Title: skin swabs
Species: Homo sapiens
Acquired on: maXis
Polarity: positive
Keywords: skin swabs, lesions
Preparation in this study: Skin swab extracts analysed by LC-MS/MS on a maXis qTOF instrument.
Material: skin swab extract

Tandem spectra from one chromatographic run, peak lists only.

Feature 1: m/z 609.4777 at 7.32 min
[125.127 | 4; 135.115 | 4; 259.240 | 100; 260.243 | 24; 287.231 | 5; 305.246 | 41; 306.249 | 9]

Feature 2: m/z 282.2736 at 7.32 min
[83.080 | 7; 97.101 | 9; 100.075 | 12; 101.073 | 2; 109.096 | 5; 111.074 | 6; 121.097 | 4; 137.131 | 6; 149.130 | 4; 160.113 | 4; 163.147 | 13; 192.176 | 5; 198.200 | 5; 225.215 | 2; 235.161 | 3; 240.266 | 4; 241.271 | 5; 243.242 | 9; 245.231 | 5; 247.241 | 28; 263.232 | 3; 265.256 | 4; 266.255 | 2; 282.277 | 100]

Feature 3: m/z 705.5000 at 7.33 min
[89.059 | 1; 104.086 | 1; 113.058 | 1; 117.094 | 1; 119.068 | 1; 127.154 | 2; 133.083 | 2; 177.109 | 3; 194.045 | 1; 203.172 | 1; 227.205 | 1; 228.131 | 2; 229.127 | 1; 236.965 | 1; 256.793 | 1; 259.238 | 4; 283.181 | 1; 287.257 | 1; 304.089 | 1; 310.158 | 1; 310.189 | 2; 310.319 | 1; 327.088 | 1; 336.261 | 1; 345.203 | 1; 347.115 | 1; 399.248 | 2; 400.188 | 1; 549.340 | 1; 558.002 | 1; 613.325 | 1; 630.382 | 1; 663.393 | 2; 701.569 | 1; 702.572 | 2; 705.509 | 100]

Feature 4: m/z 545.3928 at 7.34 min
[87.078 | 1; 103.073 | 1; 117.089 | 1; 175.127 | 1; 223.149 | 1; 227.231 | 1; 229.213 | 1; 233.173 | 1; 243.229 | 1; 254.018 | 1; 263.044 | 3; 264.048 | 1; 264.185 | 1; 279.199 | 2; 301.225 | 1; 311.160 | 1; 319.108 | 5; 325.110 | 1; 333.291 | 1; 359.205 | 1; 368.289 | 1; 373.208 | 1; 375.170 | 12; 376.116 | 1; 376.174 | 2; 377.216 | 1; 431.234 | 3; 431.290 | 1; 432.235 | 2; 487.297 | 10; 487.354 | 1; 488.294 | 5; 505.300 | 1; 543.382 | 1; 543.884 | 1; 545.400 | 100]

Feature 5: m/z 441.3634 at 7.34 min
[89.063 | 23; 109.098 | 40; 115.075 | 24; 141.088 | 24; 149.130 | 31; 151.090 | 21; 167.106 | 37; 168.108 | 31; 177.166 | 30; 181.121 | 36; 191.178 | 100; 193.185 | 32; 195.147 | 21; 203.177 | 38; 205.154 | 21; 205.195 | 55; 209.149 | 44; 217.192 | 35; 237.183 | 75; 243.146 | 32; 245.223 | 21; 272.242 | 27; 275.209 | 27; 285.259 | 24; 317.245 | 21; 319.072 | 25; 331.269 | 36; 357.133 | 40; 357.290 | 21; 399.251 | 56; 403.197 | 23; 418.210 | 55; 419.200 | 38; 424.330 | 24; 436.207 | 28; 439.356 | 31]

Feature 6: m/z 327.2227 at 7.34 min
[85.065 | 6; 175.145 | 7; 270.277 | 7; 281.277 | 6; 285.244 | 8; 325.275 | 7; 327.227 | 100]

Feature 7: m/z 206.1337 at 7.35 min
[83.082 | 6; 102.053 | 11; 142.123 | 6; 170.113 | 14; 175.067 | 8; 188.124 | 13; 189.123 | 8; 206.135 | 100]

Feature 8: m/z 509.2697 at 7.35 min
[85.091 | 4; 89.056 | 4; 103.074 | 6; 109.053 | 4; 116.080 | 4; 131.100 | 4; 133.089 | 9; 147.100 | 6; 147.128 | 5; 148.044 | 4; 161.120 | 5; 167.118 | 5; 172.172 | 5; 199.155 | 8; 221.144 | 4; 228.118 | 4; 229.214 | 6; 235.157 | 8; 259.227 | 5; 263.197 | 5; 273.244 | 4; 275.145 | 4; 293.194 | 6; 299.121 | 4; 317.189 | 4; 359.267 | 4; 379.271 | 5; 390.282 | 4; 417.198 | 4; 428.351 | 5; 453.216 | 10; 467.333 | 5; 469.356 | 4; 471.134 | 4; 475.300 | 4; 509.277 | 100]

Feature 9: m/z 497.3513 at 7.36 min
[133.081 | 1; 147.103 | 1; 177.111 | 3; 182.137 | 1; 215.199 | 1; 242.278 | 1; 298.340 | 1; 479.391 | 16; 480.397 | 6; 494.563 | 26; 495.566 | 16; 497.357 | 100]

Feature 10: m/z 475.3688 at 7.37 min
[109.101 | 7; 110.103 | 8; 121.099 | 12; 133.099 | 7; 137.130 | 7; 147.117 | 13; 160.123 | 8; 161.131 | 9; 163.150 | 8; 173.133 | 7; 175.114 | 11; 175.149 | 10; 177.126 | 7; 181.117 | 6; 195.135 | 10; 199.148 | 13; 201.161 | 12; 203.179 | 11; 209.186 | 7; 217.191 | 16; 219.177 | 9; 221.159 | 10; 221.188 | 9; 223.169 | 8; 249.184 | 7; 251.195 | 10; 329.247 | 11; 375.289 | 8; 421.342 | 20; 439.354 | 72; 440.357 | 21; 441.368 | 7; 455.349 | 10; 457.363 | 100; 458.378 | 20; 459.373 | 12]

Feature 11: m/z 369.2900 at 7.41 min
[327.229 | 100; 327.284 | 5; 328.229 | 52; 328.289 | 5; 329.248 | 5; 345.238 | 32; 346.239 | 6]

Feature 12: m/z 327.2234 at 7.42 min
[139.144 | 7; 163.071 | 7; 243.091 | 7; 272.051 | 7; 311.293 | 8; 325.222 | 8; 325.268 | 100]

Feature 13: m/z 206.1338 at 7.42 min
[103.083 | 29; 135.056 | 38; 159.089 | 36; 166.101 | 20; 170.119 | 100; 188.127 | 45]

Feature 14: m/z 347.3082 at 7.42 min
[135.113 | 5; 151.097 | 5; 163.146 | 4; 177.162 | 11; 259.240 | 43; 260.245 | 6; 305.246 | 100; 306.250 | 23; 307.256 | 6; 347.310 | 4]

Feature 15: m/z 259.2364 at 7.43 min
[125.131 | 7; 135.116 | 19; 177.162 | 100; 178.166 | 12; 189.162 | 56; 190.165 | 7]

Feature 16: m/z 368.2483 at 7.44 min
[135.116 | 5; 198.078 | 4; 227.085 | 5; 327.169 | 5; 327.229 | 100; 328.229 | 37; 345.241 | 37; 346.239 | 12; 350.291 | 5]

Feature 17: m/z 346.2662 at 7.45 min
[177.163 | 8; 259.242 | 37; 260.241 | 7; 261.257 | 4; 305.247 | 100; 306.249 | 21; 346.270 | 8]

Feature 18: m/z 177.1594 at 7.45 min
[81.068 | 8; 95.083 | 12; 121.100 | 9; 177.162 | 100]

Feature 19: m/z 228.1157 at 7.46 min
[121.097 | 6; 145.953 | 21; 172.092 | 10; 211.125 | 10; 228.118 | 100]

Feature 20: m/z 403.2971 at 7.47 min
[171.139 | 100; 189.981 | 35; 191.173 | 16; 283.090 | 23; 317.198 | 25; 328.271 | 15; 345.308 | 28; 349.309 | 15; 361.172 | 21; 370.301 | 19; 401.284 | 22]

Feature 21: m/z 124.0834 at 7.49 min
[116.968 | 12; 124.085 | 100]

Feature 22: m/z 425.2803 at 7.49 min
[109.097 | 15; 121.094 | 12; 125.136 | 6; 149.134 | 14; 212.030 | 3; 217.190 | 5; 234.950 | 9; 261.062 | 10; 297.109 | 11; 319.244 | 9; 343.218 | 10; 366.073 | 9; 386.245 | 15; 397.343 | 17; 404.403 | 9; 407.331 | 9; 423.213 | 5; 423.290 | 14; 423.315 | 16; 423.381 | 10; 425.282 | 100]

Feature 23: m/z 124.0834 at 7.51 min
[116.970 | 10; 124.086 | 100]

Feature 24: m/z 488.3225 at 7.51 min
[87.042 | 13; 89.059 | 13; 111.044 | 9; 117.088 | 9; 133.087 | 10; 144.067 | 11; 145.084 | 13; 147.100 | 21; 149.084 | 9; 159.100 | 13; 163.103 | 8; 166.091 | 8; 177.113 | 8; 185.187 | 12; 205.142 | 8; 217.105 | 11; 243.228 | 10; 261.133 | 9; 273.259 | 7; 311.210 | 9; 347.199 | 10; 351.233 | 9; 361.166 | 9; 377.216 | 8; 380.290 | 9; 381.175 | 11; 396.284 | 12; 397.238 | 9; 406.365 | 15; 422.252 | 12; 439.191 | 8; 463.302 | 11; 475.294 | 8; 485.356 | 9; 486.253 | 11; 488.326 | 100]

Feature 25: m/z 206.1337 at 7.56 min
[76.018 | 81; 76.078 | 100; 102.054 | 64; 107.083 | 88; 148.081 | 91; 150.133 | 62; 171.116 | 75; 172.123 | 20; 174.119 | 73; 175.111 | 75; 188.125 | 64]

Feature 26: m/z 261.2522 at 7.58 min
[83.084 | 13; 93.067 | 12; 95.086 | 45; 97.099 | 29; 109.100 | 50; 110.099 | 12; 111.113 | 24; 111.967 | 7; 121.100 | 26; 122.100 | 10; 123.116 | 52; 124.121 | 10; 135.120 | 11; 137.130 | 36; 149.131 | 33; 151.144 | 57; 154.984 | 11; 163.146 | 30; 165.160 | 6; 177.163 | 34; 179.171 | 3; 191.177 | 23; 192.180 | 15; 205.193 | 41; 205.254 | 11; 206.200 | 12; 261.254 | 100]

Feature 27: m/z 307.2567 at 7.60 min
[109.100 | 34; 125.112 | 48; 151.108 | 39; 151.140 | 30; 165.123 | 41; 180.865 | 20; 194.173 | 52; 234.187 | 37; 238.212 | 12; 259.233 | 53; 260.246 | 31; 261.262 | 17; 271.249 | 100; 271.921 | 7; 272.245 | 35; 273.215 | 13]

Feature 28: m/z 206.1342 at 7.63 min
[135.119 | 6; 142.121 | 4; 188.128 | 14; 206.138 | 100]

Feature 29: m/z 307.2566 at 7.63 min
[177.167 | 15; 179.180 | 12; 193.200 | 15; 214.055 | 8; 215.181 | 13; 238.179 | 18; 247.046 | 10; 259.248 | 8; 271.238 | 24; 271.747 | 9; 272.862 | 18; 305.183 | 9; 305.245 | 15; 307.261 | 100]

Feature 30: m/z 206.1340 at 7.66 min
[163.961 | 9; 165.113 | 8; 171.122 | 13; 188.117 | 10; 190.116 | 9; 206.137 | 100]

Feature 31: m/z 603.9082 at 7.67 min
[88.063 | 39; 89.060 | 71; 103.076 | 55; 117.090 | 35; 133.084 | 100; 134.088 | 36; 144.073 | 32; 157.121 | 31; 161.120 | 32; 175.127 | 30; 205.146 | 63; 215.146 | 34; 229.220 | 34; 236.175 | 42; 254.134 | 34; 265.173 | 33; 266.156 | 38; 305.214 | 31; 317.264 | 36; 352.240 | 36; 369.335 | 30; 388.779 | 48; 389.272 | 30; 416.254 | 32; 417.379 | 31; 525.284 | 40; 535.324 | 39; 583.393 | 28; 591.383 | 35; 596.403 | 32; 600.840 | 28; 601.447 | 45]

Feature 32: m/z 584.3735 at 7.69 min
[111.120 | 3; 113.068 | 3; 133.085 | 6; 133.170 | 3; 144.072 | 3; 153.163 | 2; 160.108 | 3; 161.115 | 8; 177.111 | 4; 185.132 | 3; 196.123 | 2; 208.093 | 2; 227.194 | 3; 235.154 | 3; 251.180 | 2; 269.274 | 3; 298.160 | 3; 310.191 | 3; 344.253 | 3; 344.743 | 2; 381.286 | 2; 419.219 | 3; 427.165 | 3; 461.263 | 3; 462.265 | 4; 506.148 | 3; 573.396 | 5; 574.398 | 3; 577.322 | 2; 581.903 | 8; 582.409 | 6; 584.381 | 100]

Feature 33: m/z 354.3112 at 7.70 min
[89.071 | 11; 99.059 | 17; 100.059 | 6; 101.044 | 5; 111.060 | 8; 113.074 | 10; 115.053 | 6; 117.071 | 22; 130.071 | 11; 140.087 | 7; 142.068 | 10; 145.103 | 7; 148.087 | 6; 154.091 | 8; 168.121 | 9; 232.103 | 7; 253.233 | 7; 254.873 | 10; 284.240 | 8; 295.279 | 25; 296.203 | 8; 310.366 | 10; 313.301 | 21; 314.304 | 16; 331.300 | 100; 332.307 | 33; 333.295 | 9; 349.310 | 15]

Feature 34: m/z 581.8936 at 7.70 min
[81.035 | 51; 85.098 | 51; 87.082 | 54; 101.065 | 65; 124.086 | 49; 125.128 | 59; 133.084 | 80; 177.109 | 43; 192.129 | 44; 213.110 | 100; 215.206 | 43; 259.223 | 43; 279.211 | 48; 299.184 | 43; 301.217 | 65; 316.218 | 47; 368.089 | 71; 373.216 | 47; 422.244 | 47; 487.807 | 55; 532.792 | 61; 551.377 | 80; 562.345 | 46; 573.400 | 74; 573.890 | 52; 578.648 | 53; 579.666 | 52; 580.332 | 40]

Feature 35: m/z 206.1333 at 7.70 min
[81.068 | 21; 102.056 | 58; 113.056 | 50; 135.112 | 58; 166.099 | 38; 170.116 | 42; 188.126 | 100]

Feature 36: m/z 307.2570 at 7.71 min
[93.066 | 4; 95.082 | 21; 107.083 | 4; 109.089 | 5; 123.123 | 2; 137.131 | 3; 140.902 | 3; 149.133 | 4; 151.107 | 5; 175.152 | 4; 177.164 | 3; 180.875 | 6; 187.143 | 4; 191.175 | 4; 195.134 | 7; 207.170 | 6; 215.161 | 1; 217.195 | 5; 223.166 | 10; 245.225 | 3; 251.202 | 5; 254.865 | 4; 261.264 | 4; 262.257 | 3; 289.266 | 4; 290.254 | 3; 305.161 | 5; 307.260 | 100]

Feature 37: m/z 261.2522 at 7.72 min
[82.069 | 9; 93.068 | 16; 95.082 | 57; 106.089 | 3; 109.101 | 34; 111.113 | 28; 121.102 | 32; 135.113 | 27; 136.117 | 22; 137.125 | 5; 149.128 | 52; 151.146 | 40; 152.147 | 10; 155.105 | 15; 163.153 | 22; 165.158 | 20; 191.176 | 21; 205.197 | 29; 206.197 | 17; 261.255 | 100]

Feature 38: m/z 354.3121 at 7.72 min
[97.046 | 6; 99.062 | 3; 101.040 | 8; 111.053 | 4; 113.077 | 11; 115.054 | 6; 117.073 | 4; 127.093 | 4; 145.103 | 8; 154.108 | 4; 159.111 | 4; 168.125 | 7; 172.117 | 3; 219.176 | 6; 243.210 | 4; 254.232 | 5; 264.055 | 4; 295.272 | 4; 313.287 | 16; 314.294 | 7; 315.300 | 3; 318.366 | 4; 320.029 | 3; 331.299 | 51; 331.340 | 3; 332.302 | 17; 333.295 | 3; 336.747 | 2; 351.825 | 3; 352.209 | 4; 354.317 | 100]

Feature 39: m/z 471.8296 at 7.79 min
[85.101 | 95; 89.058 | 59; 113.127 | 33; 133.085 | 81; 144.075 | 36; 171.174 | 38; 177.108 | 55; 179.115 | 36; 187.149 | 37; 188.102 | 63; 205.145 | 34; 210.108 | 48; 261.122 | 35; 265.161 | 35; 285.279 | 51; 298.175 | 35; 305.929 | 36; 341.210 | 34; 351.207 | 100; 351.703 | 67; 364.250 | 39; 377.210 | 55; 391.334 | 40; 397.275 | 41; 421.262 | 43; 437.253 | 38; 441.318 | 50; 463.255 | 41; 463.828 | 69; 469.381 | 53]

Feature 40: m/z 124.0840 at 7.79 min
[123.092 | 8; 124.034 | 11; 124.085 | 100; 124.129 | 5; 124.147 | 3]
